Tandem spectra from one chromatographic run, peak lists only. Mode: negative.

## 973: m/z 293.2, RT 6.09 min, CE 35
137.9 12
139.0 4
140.5 6
157.2 16
165.1 11
192.2 5
221.1 24
236.1 100
237.1 15
247.9 5
249.2 30
251.3 13
261.0 20
265.3 29

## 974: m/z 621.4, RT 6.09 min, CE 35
306.3 27
435.6 29
464.9 27
545.7 36
552.8 55
561.5 30
576.6 79
577.8 100
584.6 45
589.9 22
601.8 26
602.8 97
603.8 60
604.9 35

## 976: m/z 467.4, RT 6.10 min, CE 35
366.5 8
367.4 9
395.5 23
396.7 7
398.3 7
399.5 17
405.7 22
408.4 50
421.6 55
422.5 44
423.7 100
424.6 28
447.5 19
449.5 22

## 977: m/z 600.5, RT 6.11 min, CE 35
554.6 100

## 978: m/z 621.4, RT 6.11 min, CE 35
409.5 35
447.7 35
508.7 31
511.9 37
546.8 25
553.3 28
559.6 42
561.5 23
575.7 26
577.5 100
578.8 68
601.6 44
602.7 58
603.8 100

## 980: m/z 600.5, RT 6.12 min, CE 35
554.6 100

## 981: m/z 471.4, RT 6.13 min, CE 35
141.0 4
169.7 5
222.2 5
336.5 100
337.5 19
378.8 12
408.6 5
427.5 7
451.6 7
453.4 11
455.2 12

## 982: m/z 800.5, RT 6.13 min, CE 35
740.6 100

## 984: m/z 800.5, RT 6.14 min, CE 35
740.6 100

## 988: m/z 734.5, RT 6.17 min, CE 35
536.8 7
673.7 100
674.7 30
688.1 4
698.7 27

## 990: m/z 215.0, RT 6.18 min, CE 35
108.7 13
111.0 13
114.9 21
143.1 27
153.0 65
169.3 100
170.2 65
171.2 53
172.1 22
173.1 15
185.3 13
187.0 31
197.0 27
199.0 36

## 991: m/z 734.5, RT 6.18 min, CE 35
478.4 7
536.7 8
673.7 100
674.8 49
689.9 5
698.7 27
699.6 8

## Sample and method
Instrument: Thermo LTQ XL
Study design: Untargeted lipidomics of plasma from normal mice and KPC spontaneous pancreatic cancer mice, to find plasma lipid biomarkers for pancreatic cancer. Pooled QC samples were run with the study samples, in positive and negative ion modes.
Run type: pooled QC
Sample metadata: chromatography: Reversed phase; Agilent Pursuit 5 C18 (150 x 2.1mm, 5um); material: Blood (plasma)
Dataset: Development of Novel Pancreatic Cancer Diagnostic Biomarkers via Lipidomic Profiling - Untargeted metabolomics in mice plasma
Repository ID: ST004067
